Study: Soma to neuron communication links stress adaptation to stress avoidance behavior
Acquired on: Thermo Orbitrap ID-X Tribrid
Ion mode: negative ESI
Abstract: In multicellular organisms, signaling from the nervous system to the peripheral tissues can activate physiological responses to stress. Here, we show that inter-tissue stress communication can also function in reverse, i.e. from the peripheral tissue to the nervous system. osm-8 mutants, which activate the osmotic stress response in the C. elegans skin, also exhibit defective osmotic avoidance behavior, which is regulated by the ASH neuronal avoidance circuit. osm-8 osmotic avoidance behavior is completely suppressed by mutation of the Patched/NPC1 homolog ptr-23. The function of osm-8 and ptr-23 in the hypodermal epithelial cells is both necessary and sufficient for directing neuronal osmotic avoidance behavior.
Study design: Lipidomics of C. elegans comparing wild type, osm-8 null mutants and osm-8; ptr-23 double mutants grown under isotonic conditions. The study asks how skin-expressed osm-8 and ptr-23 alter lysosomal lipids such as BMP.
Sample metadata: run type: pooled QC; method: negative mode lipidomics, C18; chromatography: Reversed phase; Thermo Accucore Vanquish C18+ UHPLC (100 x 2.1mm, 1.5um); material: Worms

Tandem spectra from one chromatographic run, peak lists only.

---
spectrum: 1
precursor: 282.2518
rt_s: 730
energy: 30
x: [282.2522,203.8521,158.9868,57.9982]
rel: [100,7,7,7]

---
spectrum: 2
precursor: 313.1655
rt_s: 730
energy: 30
x: [313.1678,171.1976,91.0222,87.0086,59.0138]
rel: [52,18,46,20,100]

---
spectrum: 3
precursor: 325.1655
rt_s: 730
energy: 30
x: [106.9499]
rel: [100]

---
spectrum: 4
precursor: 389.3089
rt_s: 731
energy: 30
x: [157.4918,132.3897,83.7377,83.6184,66.4493,63.8001,59.0138]
rel: [5,4,4,5,4,5,100]

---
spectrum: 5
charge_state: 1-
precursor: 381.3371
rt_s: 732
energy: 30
x: [381.3405,129.9805,92.0738,73.7113,64.1547,54.1728,51.6791]
rel: [100,15,15,19,17,15,15]

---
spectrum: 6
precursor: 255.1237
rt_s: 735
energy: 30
x: [255.2603,255.2325,255.1968,255.1621,255.1230,255.0871]
rel: [2,100,12,1,1,1]

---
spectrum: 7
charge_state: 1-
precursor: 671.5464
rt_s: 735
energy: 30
x: [357.6764,317.2188,316.5174,157.8885,130.6019,110.3550,70.7770]
rel: [100,89,88,86,77,99,76]

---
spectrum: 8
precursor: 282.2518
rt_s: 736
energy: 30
x: [282.2516,218.2334,171.4243,148.3956,135.3537,83.0504,66.3461]
rel: [100,7,6,7,7,9,7]

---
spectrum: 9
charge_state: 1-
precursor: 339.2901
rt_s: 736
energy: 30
x: [339.2903,59.0139]
rel: [100,10]

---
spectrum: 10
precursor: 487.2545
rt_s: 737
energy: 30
x: [212.4668,85.5700,78.6061,75.6879,69.5140,59.0140]
rel: [40,45,40,36,37,100]

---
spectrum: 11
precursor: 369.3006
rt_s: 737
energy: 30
x: [328.0279,100.0867,59.0137]
rel: [39,39,100]

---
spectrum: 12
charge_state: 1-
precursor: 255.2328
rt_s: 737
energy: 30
x: [255.2325,87.0085]
rel: [100,1]

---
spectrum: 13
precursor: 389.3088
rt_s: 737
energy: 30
x: [371.6164,329.1629,131.3005,87.0086,63.7610,59.0138]
rel: [5,7,6,5,5,100]

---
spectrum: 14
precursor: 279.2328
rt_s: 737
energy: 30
x: [279.2333,81.9977,59.0139,55.1186]
rel: [100,10,12,9]

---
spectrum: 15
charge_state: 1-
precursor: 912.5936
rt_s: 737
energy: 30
x: [649.8625,327.0905,281.2466,141.0167]
rel: [3,3,6,100]

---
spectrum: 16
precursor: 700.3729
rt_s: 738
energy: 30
x: [394.1522,360.1894,359.1840,127.1650]
rel: [10,13,100,8]

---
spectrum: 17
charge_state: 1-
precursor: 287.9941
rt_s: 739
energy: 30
x: [227.9731,203.9736,185.9624,59.0138]
rel: [15,10,6,100]

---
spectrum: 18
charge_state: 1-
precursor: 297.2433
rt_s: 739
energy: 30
x: [297.2435,59.0137]
rel: [100,5]

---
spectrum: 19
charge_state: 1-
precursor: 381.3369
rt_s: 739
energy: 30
x: [381.3401,286.0536,274.2226,96.8897,82.0599,53.9451]
rel: [100,12,12,13,11,12]

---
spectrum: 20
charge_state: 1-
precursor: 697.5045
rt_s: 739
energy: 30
x: [232.0864,172.0531,142.1566,95.1003]
rel: [100,92,77,82]

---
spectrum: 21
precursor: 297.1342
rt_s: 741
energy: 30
x: [100.9575]
rel: [100]

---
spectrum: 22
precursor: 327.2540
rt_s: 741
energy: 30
x: [327.2570,309.2441,259.2271,214.8052,113.0611,59.0139]
rel: [100,32,22,21,24,44]

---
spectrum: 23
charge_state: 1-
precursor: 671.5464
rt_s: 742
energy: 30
x: [279.0763,184.8281,155.4841,108.8333]
rel: [99,98,98,100]

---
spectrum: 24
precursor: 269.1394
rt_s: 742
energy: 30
x: [100.9161]
rel: [100]

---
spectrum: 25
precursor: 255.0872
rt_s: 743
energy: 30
x: [87.0087]
rel: [100]

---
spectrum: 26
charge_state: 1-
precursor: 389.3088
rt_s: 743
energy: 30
x: [274.8866,260.1378,92.8296,59.0137,57.0993]
rel: [6,5,6,100,6]

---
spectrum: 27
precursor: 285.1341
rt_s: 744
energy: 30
x: [285.1347,59.0138]
rel: [58,100]

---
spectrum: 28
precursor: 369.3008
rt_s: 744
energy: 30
x: [369.3055,351.2925,340.0090,201.0655,135.8515,111.8740,94.9843,93.8810,59.0139]
rel: [100,28,22,20,24,20,21,20,31]

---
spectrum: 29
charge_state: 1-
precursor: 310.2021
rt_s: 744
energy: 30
x: [128.7231,119.1708,119.1140,98.0249,63.7291,57.5349]
rel: [40,45,42,100,43,43]

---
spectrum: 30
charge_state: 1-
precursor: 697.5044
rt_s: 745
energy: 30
x: [236.0858,175.3061,162.3858,142.5171,99.4108]
rel: [100,84,92,93,95]

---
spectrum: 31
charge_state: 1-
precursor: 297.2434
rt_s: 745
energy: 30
x: [297.2436,82.9621]
rel: [100,3]

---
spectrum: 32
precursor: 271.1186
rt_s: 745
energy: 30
x: [271.1205,227.1290,217.9656,183.1031,130.0656,109.0406,85.9133,59.0138,58.8992]
rel: [100,32,24,25,28,25,25,30,29]

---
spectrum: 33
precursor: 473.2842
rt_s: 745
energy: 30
x: [473.2817,127.0413,87.0087,66.0932,59.0139]
rel: [100,10,9,9,39]

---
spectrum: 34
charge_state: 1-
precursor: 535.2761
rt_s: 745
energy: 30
x: [447.2318,431.8259,370.1349,176.0696,97.0658,59.0138]
rel: [46,54,53,41,71,100]

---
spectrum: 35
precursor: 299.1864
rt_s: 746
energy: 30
x: [299.1886,290.2399,122.0259,87.0085,59.0138]
rel: [100,40,46,74,90]

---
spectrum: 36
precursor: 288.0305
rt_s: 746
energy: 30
x: [228.9800,227.9738,203.9741,185.9637,59.0138]
rel: [4,17,9,5,100]

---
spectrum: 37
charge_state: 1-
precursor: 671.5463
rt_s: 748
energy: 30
x: [225.1268,139.6228,123.6754,90.9869,72.9757]
rel: [93,81,87,75,100]

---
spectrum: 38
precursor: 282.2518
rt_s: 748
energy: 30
x: [282.2517,89.9468,53.9423,50.0271]
rel: [100,7,7,6]

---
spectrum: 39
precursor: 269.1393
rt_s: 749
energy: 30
x: [97.0659]
rel: [100]

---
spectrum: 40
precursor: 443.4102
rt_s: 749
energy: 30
x: [427.2160,362.1200,359.1541,59.0137]
rel: [33,9,75,100]

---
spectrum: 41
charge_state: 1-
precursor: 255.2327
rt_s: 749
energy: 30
x: [255.2324,87.0086]
rel: [100,1]

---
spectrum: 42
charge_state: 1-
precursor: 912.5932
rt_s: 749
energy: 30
x: [756.5629,141.0168]
rel: [4,100]

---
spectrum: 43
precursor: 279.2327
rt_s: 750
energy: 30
x: [279.2321,268.5609]
rel: [100,8]

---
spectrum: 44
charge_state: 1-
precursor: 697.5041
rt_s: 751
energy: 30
x: [697.5026,583.4487,460.7708,442.0555]
rel: [82,100,86,81]

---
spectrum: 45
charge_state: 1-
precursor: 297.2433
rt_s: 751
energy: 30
x: [297.2436,75.9128]
rel: [100,3]

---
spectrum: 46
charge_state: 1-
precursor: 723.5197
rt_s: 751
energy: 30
x: [438.2737,396.0663,241.8523,119.9566]
rel: [81,95,100,75]

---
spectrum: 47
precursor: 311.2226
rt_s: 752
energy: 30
x: [311.2203,223.2063]
rel: [100,83]

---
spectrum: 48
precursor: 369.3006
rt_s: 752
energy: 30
x: [141.9330,104.0864,99.0085,59.0139,50.0668]
rel: [50,55,53,100,48]

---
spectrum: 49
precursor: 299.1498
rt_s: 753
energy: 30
x: [299.1486,59.0137]
rel: [100,83]

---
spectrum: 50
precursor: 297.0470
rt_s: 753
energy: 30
x: [297.0485,140.9875,139.8174,58.9435]
rel: [100,32,32,36]

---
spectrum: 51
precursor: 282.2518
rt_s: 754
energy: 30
x: [282.2519,159.1644,88.8996,67.9505]
rel: [100,8,8,7]
